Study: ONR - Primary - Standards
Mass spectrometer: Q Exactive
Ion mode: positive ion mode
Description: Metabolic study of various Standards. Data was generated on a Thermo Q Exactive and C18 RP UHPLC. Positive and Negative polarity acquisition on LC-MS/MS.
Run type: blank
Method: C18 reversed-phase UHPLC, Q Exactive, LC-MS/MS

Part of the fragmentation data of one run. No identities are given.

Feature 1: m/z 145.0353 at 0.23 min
59.9409|3%, 62.9295|10%, 84.9598|8%, 97.0077|8%, 103.9557|6%, 104.0086|3%, 121.9662|56%, 122.0193|100%, 133.9648|3%, 145.0356|3%

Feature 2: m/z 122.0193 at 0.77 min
62.9295|13%, 78.9973|5%, 79.0181|2%, 84.9599|2%, 97.0077|28%, 99.0035|4%, 100.0246|4%, 116.9663|2%, 120.0236|2%, 122.0193|100%

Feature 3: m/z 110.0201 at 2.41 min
72.9374|4%, 77.9989|16%, 87.0042|100%, 88.0044|4%, 90.9478|3%, 96.0094|10%, 105.0034|2%

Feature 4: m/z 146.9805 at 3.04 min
64.9277|20%, 97.0077|9%, 105.9539|11%, 122.0195|7%, 123.0226|5%, 123.9645|100%, 124.0150|29%, 128.9508|10%, 130.0290|4%, 146.9809|6%

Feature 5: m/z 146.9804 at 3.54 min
64.9276|21%, 97.0075|4%, 105.9538|10%, 122.0192|5%, 123.0227|3%, 123.9644|100%, 124.0149|22%, 128.9511|5%, 130.0289|3%, 146.9806|5%

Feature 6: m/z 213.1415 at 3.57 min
90.9033|10%, 129.0479|8%, 131.9298|49%, 131.9740|9%, 145.0430|11%, 148.9690|7%, 149.9405|100%, 172.9561|8%, 173.0007|16%, 213.1421|38%

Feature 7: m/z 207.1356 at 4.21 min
84.9598|100%, 102.9703|16%, 115.9642|3%, 120.9807|6%, 125.9864|16%, 143.9969|26%, 149.0600|3%, 184.9693|3%, 207.1363|4%

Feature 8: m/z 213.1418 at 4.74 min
90.9031|9%, 130.9582|7%, 131.9298|48%, 131.9744|7%, 145.0427|8%, 148.9688|12%, 149.9405|100%, 172.9561|6%, 173.0008|10%, 213.1418|20%

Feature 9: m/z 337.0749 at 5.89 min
58.9223|4%, 84.9595|5%, 161.1538|5%, 228.1000|5%, 309.0744|5%, 337.0716|100%

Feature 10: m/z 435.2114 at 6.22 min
115.0751|30%, 146.9817|25%, 157.1543|6%, 169.8930|7%, 170.9367|6%, 288.7745|6%, 321.1442|100%, 377.9105|8%, 396.6510|7%, 423.2036|7%

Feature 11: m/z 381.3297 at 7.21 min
127.9371|7%, 129.0480|12%, 145.0430|13%, 178.0993|7%, 221.1919|8%, 345.0260|8%, 381.3300|100%

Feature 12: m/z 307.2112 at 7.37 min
72.8968|5%, 77.8868|6%, 102.1046|6%, 153.0036|16%, 171.0141|100%, 174.1656|6%, 213.0728|6%, 239.1126|23%

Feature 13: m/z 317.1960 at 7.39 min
153.0033|10%, 155.0188|5%, 167.0189|12%, 169.0346|14%, 171.0141|28%, 185.0297|100%, 186.0299|4%, 252.8486|4%, 270.8590|5%, 317.1964|77%

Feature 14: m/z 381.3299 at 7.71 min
82.9695|3%, 129.0478|17%, 145.0430|29%, 146.9382|4%, 244.7950|3%, 330.9534|3%, 381.3292|100%

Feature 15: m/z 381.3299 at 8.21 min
55.9884|2%, 129.0477|22%, 145.0427|26%, 163.8608|2%, 363.3192|5%, 365.3009|4%, 381.3299|100%

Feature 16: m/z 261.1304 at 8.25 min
89.9596|6%, 155.8824|8%, 162.9320|7%, 184.0443|7%, 261.1306|100%

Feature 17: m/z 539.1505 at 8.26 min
84.8727|6%, 126.1439|6%, 282.2760|7%, 283.2813|27%, 286.8755|7%, 329.1779|13%, 419.1183|10%, 457.0950|24%, 475.1067|100%, 493.1180|11%

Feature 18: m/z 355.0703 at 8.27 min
61.0109|12%, 73.0471|41%, 79.0212|14%, 91.0574|100%, 93.0365|15%, 95.0159|22%, 117.0726|14%, 131.0888|15%, 285.0097|61%, 355.0701|45%

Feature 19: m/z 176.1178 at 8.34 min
69.0885|4%, 134.0717|6%, 135.0436|10%, 135.0671|5%, 136.0869|5%, 148.0866|7%, 153.9366|8%, 153.9805|10%, 161.8333|4%, 176.1182|100%

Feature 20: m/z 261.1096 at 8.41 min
58.0658|18%, 137.9222|16%, 219.0243|17%, 261.1084|100%

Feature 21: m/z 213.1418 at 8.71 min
90.9033|12%, 129.0480|9%, 131.0276|3%, 131.9299|56%, 145.0428|11%, 149.9406|100%, 167.9514|6%, 172.9566|10%, 195.1315|8%, 213.1420|36%

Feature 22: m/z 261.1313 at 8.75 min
134.9840|4%, 225.7561|4%, 261.1308|100%

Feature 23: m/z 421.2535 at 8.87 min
87.9766|5%, 321.1428|9%, 335.1655|18%, 337.1815|34%, 339.1979|25%, 340.1994|8%, 355.1932|18%, 357.2086|100%, 358.2137|18%, 375.2196|20%

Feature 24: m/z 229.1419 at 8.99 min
101.1290|7%, 124.9787|7%, 148.0877|9%, 211.1261|27%, 229.1410|100%

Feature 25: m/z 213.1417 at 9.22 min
88.0755|3%, 90.9033|14%, 129.0479|14%, 131.9298|58%, 145.0428|16%, 149.9404|100%, 167.9509|6%, 172.9560|7%, 195.1309|11%, 213.1420|48%

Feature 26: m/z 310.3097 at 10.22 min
142.9551|3%, 160.9653|5%, 182.0099|2%, 186.9815|3%, 246.9771|18%, 264.9869|6%, 310.3089|100%

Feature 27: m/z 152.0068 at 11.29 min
65.0915|7%, 78.9991|8%, 88.0044|100%, 89.0021|11%, 97.0095|50%, 100.0142|16%, 109.0768|6%, 110.0718|46%, 111.0201|12%, 115.9641|9%

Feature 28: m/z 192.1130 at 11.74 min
133.0762|12%, 147.0916|13%, 149.0826|14%, 150.0666|31%, 150.1024|48%, 151.0869|35%, 151.0983|13%, 175.0855|15%, 176.0821|14%, 192.1113|100%

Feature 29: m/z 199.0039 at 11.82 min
74.0966|3%, 83.0857|3%, 90.9766|9%, 91.0542|18%, 130.9661|4%, 148.9771|100%, 156.1748|5%, 171.9931|3%, 177.0089|4%, 199.0039|42%

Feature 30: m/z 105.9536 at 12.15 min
64.9277|100%, 64.9550|6%, 78.9972|3%, 97.0077|23%
